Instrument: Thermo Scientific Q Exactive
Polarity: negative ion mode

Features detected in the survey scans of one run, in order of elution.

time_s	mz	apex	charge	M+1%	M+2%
63	276.978	1.3e5	-	-	-
63	241.001	1.3e5	-	-	-
63	229.009	1.1e5	1	10	-
74	276.931	1.2e5	-	-	-
81	186.103	6.0e5	-	-	-
82	146.966	4.7e5	-	-	-
82	356.171	2.1e5	1	19	-
82	71.013	2.1e5	-	-	-
82	124.984	1.9e5	-	-	-
82	166.014	1.8e5	-	-	-
82	339.927	1.4e5	-	-	-
83	144.045	7.7e5	1	9	-
83	101.024	2.4e5	-	-	-
83	300.968	1.9e5	-	-	-
83	134.047	8.9e5	1	6	-
83	116.072	5.1e5	1	6	-
83	129.056	3.3e5	1	5	-
83	122.033	2.8e5	-	-	-
83	143.071	1.7e5	1	9	-
83	135.045	1.5e5	-	-	-
83	157.087	1.4e5	-	-	-
83	117.056	1.2e5	-	-	-
84	111.020	2.4e5	1	6	-
85	105.038	1.1e5	-	-	-
87	115.040	6.3e5	-	-	-
87	141.017	3.7e5	-	-	-
87	146.024	1.7e5	1	8	-
92	95.952	4.5e5	-	-	-
94	221.104	1.3e5	-	-	-
95	235.953	3.4e5	-	-	-
96	112.955	2.3e5	-	-	-
107	80.917	1.2e5	-	-	-
108	119.976	3.3e5	-	-	-
117	273.127	8.1e5	2	27	-
117	268.041	1.7e5	2	29	-
117	222.093	1.6e5	-	-	-
117	307.130	1.5e5	2	35	-
117	258.103	1.3e5	-	-	-
117	259.111	4.4e5	-	-	-
117	98.949	4.0e5	-	-	-
117	500.102	2.5e5	1	26	-
117	498.930	1.8e5	-	-	-
117	301.093	1.5e5	2	34	-
117	100.946	1.4e5	-	-	-
118	221.085	1.2e5	-	-	-
118	302.138	1.6e5	2	38	-
118	295.631	1.4e5	-	-	-
118	299.947	1.3e5	-	-	-
119	321.044	7.4e5	1	16	4
119	305.049	9.8e5	-	-	-
119	308.137	6.9e5	2	36	-
119	295.129	4.3e5	-	-	-
119	489.277	2.7e5	1	31	-
119	288.623	1.9e5	-	-	-
119	439.111	1.4e5	1	19	-
120	217.976	6.4e5	-	-	-
120	280.117	3.3e5	2	25	-
120	300.939	1.4e5	-	-	-
120	220.968	2.3e5	-	-	-
120	321.210	1.7e5	-	-	-
120	306.052	1.6e5	-	-	-
121	300.122	1.7e5	-	-	-
121	302.119	1.6e5	2	31	-
121	106.041	1.4e5	-	-	-
121	279.163	1.4e5	-	-	-
121	289.130	6.4e5	2	33	-
121	288.122	5.3e5	-	-	-
121	295.111	4.9e5	-	-	-
121	465.304	2.3e5	-	-	-
121	287.114	2.2e5	1	26	-
121	307.111	2.2e5	2	32	-
121	200.986	1.4e5	-	-	-
121	497.184	1.1e5	1	33	-
122	281.124	9.3e5	2	28	-
122	309.174	2.6e5	-	-	-
122	422.230	2.4e5	-	-	-
122	218.979	2.1e5	-	-	-
122	294.104	1.7e5	-	-	-
122	294.122	1.6e5	2	38	-
122	266.101	1.5e5	-	-	-
122	353.215	1.2e5	-	-	-
122	543.081	1.1e5	-	-	-
122	485.282	5.8e5	1	37	-
122	315.127	5.0e5	2	33	-
122	303.629	1.2e5	-	-	-
122	317.143	1.1e5	-	-	-
122	239.997	2.7e5	-	-	-
122	315.109	1.8e5	2	39	-
122	282.121	1.3e5	-	-	-
123	281.059	8.7e5	2	30	-
123	327.190	2.4e5	-	-	-
123	481.299	2.3e5	1	31	-
123	216.994	1.8e5	2	20	-
123	309.629	1.4e5	-	-	-
123	353.200	1.3e5	-	-	-
123	301.130	4.8e5	2	32	-
123	201.022	1.9e5	-	-	-
123	295.613	1.6e5	-	-	-
124	298.156	8.9e5	1	8	-
124	250.145	4.5e5	1	15	-
124	309.127	4.2e5	-	-	-
124	303.127	3.6e5	-	-	-
124	267.109	3.0e5	2	30	-
124	280.040	2.8e5	2	20	-
124	310.135	2.7e5	2	33	-
124	307.064	1.7e5	-	-	-
124	249.149	1.7e5	-	-	-
124	337.184	1.3e5	-	-	-
124	289.122	1.3e5	-	-	-
124	224.062	1.3e5	-	-	-
124	316.135	6.6e5	2	41	-
125	267.098	1.4e5	-	-	-
125	299.149	2.3e5	-	-	-
125	302.101	1.5e5	2	31	-
126	308.119	7.7e5	2	36	-
126	297.127	6.6e5	2	33	-
126	323.124	2.7e5	2	44	-
126	246.075	2.3e5	-	-	-
126	283.110	2.2e5	1	19	-
126	323.168	1.8e5	-	-	-
126	537.324	1.8e5	1	37	-
126	309.153	1.7e5	-	-	-
126	261.149	1.3e5	-	-	-
126	315.137	1.3e5	-	-	-
126	535.271	1.1e5	1	50	-
126	483.169	9.7e5	1	26	-
126	653.300	2.6e5	1	33	-
126	307.158	1.3e5	-	-	-
126	865.501	9.8e5	1	55	-
126	316.117	2.5e5	-	-	-
126	497.294	2.3e5	1	28	-
126	299.630	2.0e5	2	33	-
126	215.997	1.6e5	-	-	-
126	318.011	1.2e5	-	-	-
127	324.634	1.6e5	-	-	-
127	304.135	1.9e5	-	-	-
127	839.486	2.5e5	1	53	-
127	841.501	1.9e5	-	-	-
127	263.583	1.3e5	2	25	-
128	321.174	4.1e5	1	14	-
128	317.212	2.0e5	1	24	-
128	105.920	1.7e5	-	-	-
128	324.132	3.7e5	-	-	-
128	243.992	2.3e5	-	-	-
128	867.509	2.1e5	-	-	-
128	230.013	1.7e5	-	-	-
128	284.606	1.5e5	-	-	-
128	471.149	1.3e5	-	-	-
129	223.134	6.3e5	-	-	-
129	247.083	2.6e5	-	-	-
129	315.196	2.1e5	1	24	-
129	230.997	1.9e5	-	-	-
129	297.243	1.8e5	1	20	-
129	294.627	1.5e5	-	-	-
129	761.216	1.3e5	1	38	-
129	553.319	1.1e5	-	-	-
129	280.612	6.3e5	-	-	-
129	287.619	1.8e5	-	-	-
130	495.278	1.7e5	1	32	-
130	316.971	1.6e5	-	-	-
130	293.212	1.2e5	-	-	-
130	290.083	3.1e5	2	29	-
130	281.114	2.4e5	-	-	-
130	183.175	1.4e5	-	-	-
130	434.238	1.3e5	-	-	-
130	268.997	3.2e5	-	-	-
130	269.212	2.3e5	-	-	-
130	560.235	1.4e5	1	38	-
130	229.181	1.3e5	-	-	-
130	277.598	1.2e5	-	-	-
130	221.118	1.2e5	-	-	-
131	229.958	3.4e5	-	-	-
131	217.017	2.9e5	-	-	-
131	257.176	2.7e5	-	-	-
131	281.620	1.9e5	-	-	-
131	224.997	1.6e5	-	-	-
131	373.181	1.4e5	1	36	-
131	327.164	1.2e5	-	-	-
131	303.109	6.7e5	2	35	-
131	116.907	2.6e5	-	-	-
131	118.904	2.5e5	-	-	-
131	551.268	2.0e5	1	34	-
131	430.206	1.4e5	1	43	-
131	259.969	1.3e5	-	-	-
131	160.897	1.1e5	-	-	-
132	293.612	2.5e5	2	32	-
132	317.125	1.4e5	2	28	-
132	369.980	1.3e5	-	-	-
132	295.121	1.3e5	-	-	-
132	497.167	5.1e5	1	29	11
132	307.627	3.8e5	2	33	-
132	203.002	3.0e5	-	-	-
132	249.078	2.3e5	-	-	-
132	451.273	1.8e5	1	25	-
132	315.624	1.2e5	-	-	-
132	282.020	1.2e5	-	-	-
132	209.118	2.6e5	1	13	-
132	255.088	2.2e5	2	35	-
133	239.129	2.5e5	1	14	-
133	207.102	1.5e5	-	-	-
134	241.072	3.7e5	2	31	-
134	513.288	2.1e5	-	-	-
135	163.486	1.4e5	-	-	-
135	475.180	1.8e5	1	27	-
136	313.238	1.3e5	-	-	-
136	221.083	2.4e5	2	22	-
137	430.332	2.5e5	1	30	-
137	271.228	1.9e5	-	-	-
137	426.301	1.7e5	-	-	-
137	691.330	1.2e5	-	-	-
138	308.635	4.7e5	2	40	-
138	301.627	3.3e5	2	34	-
138	124.991	1.4e5	-	-	-
138	440.317	1.4e5	1	31	-
138	296.607	9.9e5	1	10	-
138	181.087	3.8e5	-	-	-
138	473.164	3.0e5	1	23	-
138	277.145	2.7e5	-	-	-
138	770.505	2.6e5	-	-	-
138	416.317	2.4e5	1	37	-
138	299.612	1.6e5	-	-	-
138	137.024	1.6e5	-	-	-
138	275.593	1.2e5	-	-	-
138	126.905	8.2e5	-	-	-
138	637.283	2.2e5	-	-	-
138	232.024	1.8e5	-	-	-
139	300.619	3.3e5	-	-	-
139	402.301	2.2e5	1	36	-
139	396.348	7.6e5	1	26	-
139	769.502	5.3e5	-	-	-
139	255.212	4.0e5	1	19	20
139	96.960	2.6e5	-	-	-
139	171.012	2.0e5	-	-	-
139	360.200	5.2e5	-	-	-
139	516.307	4.5e5	1	13	-
139	339.216	3.3e5	1	24	-
139	339.327	1.8e5	-	-	-
139	525.252	1.7e5	-	-	-
139	512.267	1.4e5	-	-	-
140	392.317	3.5e5	1	31	-
140	169.087	3.1e5	-	-	-
140	348.141	2.4e5	-	-	-
140	150.056	2.3e5	-	-	-
140	394.332	2.2e5	1	32	-
140	222.113	1.3e5	-	-	-
140	551.304	1.2e5	-	-	-
140	424.223	1.1e5	-	-	-
140	363.327	4.7e5	1	33	-
140	284.247	2.7e5	-	-	-
140	473.257	1.9e5	-	-	-
140	215.015	1.6e5	-	-	-
140	333.279	6.2e5	-	-	-
140	325.217	4.3e5	1	32	-
140	285.596	3.0e5	-	-	-
140	328.045	2.9e5	-	-	-
140	312.133	2.6e5	2	45	-
140	465.267	2.1e5	1	36	-
140	349.144	1.3e5	-	-	-
141	382.332	2.7e5	-	-	-
141	355.166	2.7e5	-	-	-
141	361.203	1.4e5	-	-	-
141	357.279	9.6e5	1	30	-
141	337.310	7.2e5	1	23	-
141	657.487	7.0e5	1	51	-
141	323.188	4.6e5	-	-	-
141	263.130	4.2e5	-	-	-
141	423.220	3.7e5	-	-	-
141	368.316	3.6e5	-	-	-
141	312.299	2.7e5	-	-	-
141	335.296	2.6e5	-	-	-
141	660.507	2.1e5	1	60	-
141	337.168	2.0e5	-	-	-
141	497.053	1.3e5	-	-	-
141	225.113	3.7e5	-	-	-
141	100.004	2.8e5	-	-	-
141	636.507	2.2e5	-	-	-
141	425.236	2.1e5	-	-	-
141	365.207	2.0e5	-	-	-
141	79.957	1.7e5	-	-	-
141	453.231	1.3e5	-	-	-
141	354.301	1.2e5	-	-	-
141	468.120	5.0e5	-	-	-
141	269.139	4.8e5	-	-	-
141	316.633	2.6e5	-	-	-
141	359.296	1.6e5	-	-	-
141	332.258	1.5e5	-	-	-
141	277.028	1.3e5	-	-	-
142	345.243	3.4e5	-	-	-
142	485.282	2.6e5	-	-	-
142	334.282	2.1e5	-	-	-
142	323.295	1.7e5	-	-	-
142	319.264	1.7e5	-	-	-
142	489.277	1.7e5	-	-	-
142	250.019	9.1e5	-	-	-
142	629.457	8.9e5	1	59	-
142	473.282	7.5e5	1	39	-
142	96.960	4.0e5	-	-	-
142	576.229	2.2e5	-	-	-
142	255.992	2.0e5	-	-	-
142	168.066	2.0e5	-	-	-
142	73.249	1.9e5	-	-	-
142	167.071	1.8e5	-	-	-
142	276.138	1.5e5	-	-	-
142	613.519	9.4e5	1	39	-
142	288.610	8.5e5	2	36	-
142	399.220	5.7e5	-	-	-
142	304.403	4.0e5	-	-	-
142	263.013	2.8e5	-	-	-
142	615.534	2.8e5	-	-	-
142	594.223	2.1e5	-	-	-
142	302.388	2.0e5	-	-	-
142	519.440	1.9e5	-	-	-
142	245.155	1.8e5	-	-	-
143	609.488	8.7e5	1	51	-
143	603.441	6.3e5	1	55	-
143	457.153	5.4e5	-	-	-
143	363.209	5.2e5	1	35	-
143	635.503	4.3e5	-	-	-
143	589.519	4.0e5	1	32	-
143	199.097	3.5e5	-	-	-
143	82.954	3.2e5	-	-	-
143	441.267	2.9e5	-	-	-
143	539.410	2.8e5	-	-	-
143	650.277	2.1e5	-	-	-
143	665.314	1.8e5	-	-	-
143	276.029	1.5e5	-	-	-
143	281.100	9.3e5	1	25	-
143	281.403	6.2e5	-	-	-
143	257.227	3.6e5	-	-	-
143	659.503	3.5e5	-	-	-
143	339.209	2.7e5	-	-	-
143	404.150	2.7e5	-	-	-
143	537.395	2.6e5	-	-	-
143	509.257	2.4e5	-	-	-
143	591.535	2.3e5	-	-	-
143	481.282	2.1e5	-	-	-
143	259.243	1.2e5	-	-	-
143	150.002	1.1e5	-	-	-
143	295.103	6.2e5	-	-	-
143	304.067	3.9e5	-	-	-
143	397.205	3.2e5	-	-	-
143	380.255	2.8e5	-	-	-
143	79.957	2.6e5	-	-	-
143	529.283	2.3e5	-	-	-
143	421.298	2.3e5	-	-	-
143	307.627	2.0e5	-	-	-
143	122.976	1.8e5	-	-	-
144	95.952	7.8e5	-	-	-
144	284.111	5.6e5	-	-	-
144	80.965	2.8e5	-	-	-
144	182.046	6.4e5	-	-	-
144	303.607	2.5e5	-	-	-
144	315.978	2.1e5	-	-	-
144	192.183	2.0e5	-	-	-
144	328.664	6.1e5	-	-	-
144	317.249	4.8e5	-	-	-
144	341.269	4.7e5	-	-	-
144	377.236	4.4e5	-	-	-
144	289.217	4.2e5	-	-	-
144	370.154	3.9e5	-	-	-
144	558.460	3.7e5	-	-	-
144	348.159	2.7e5	-	-	-
144	515.409	2.3e5	-	-	-
144	517.425	2.3e5	-	-	-
144	457.331	2.2e5	-	-	-
144	569.277	2.1e5	-	-	-
144	553.518	1.2e5	-	-	-
144	370.169	1.2e5	-	-	-
144	581.457	9.1e5	1	33	-
144	189.165	8.2e5	-	-	-
144	191.180	7.9e5	-	-	-
144	375.221	6.0e5	-	-	-
144	294.619	5.5e5	2	58	-
144	256.108	5.5e5	-	-	-
144	511.272	5.0e5	-	-	-
144	271.145	2.8e5	-	-	-
144	446.327	2.4e5	-	-	-
145	327.959	8.4e5	-	-	-
145	480.278	7.6e5	-	-	-
145	335.152	4.8e5	-	-	-
145	393.241	4.3e5	-	-	-
145	487.342	3.9e5	-	-	-
145	293.248	3.9e5	-	-	-
145	339.253	3.8e5	-	-	-
145	393.267	2.6e5	-	-	-
145	559.116	1.4e5	-	-	-
145	84.951	1.2e5	-	-	-
145	381.058	3.9e5	-	-	-
145	249.185	3.7e5	-	-	-
145	271.228	3.0e5	-	-	-
145	247.170	3.0e5	-	-	-
145	509.456	3.0e5	-	-	-
145	143.071	2.3e5	-	-	-
145	557.456	8.1e5	-	-	-
145	258.241	3.9e5	-	-	-
145	366.210	3.7e5	-	-	-
145	533.457	2.7e5	-	-	-
145	259.231	2.1e5	-	-	-
146	309.170	3.3e5	-	-	-
146	280.387	3.0e5	-	-	-
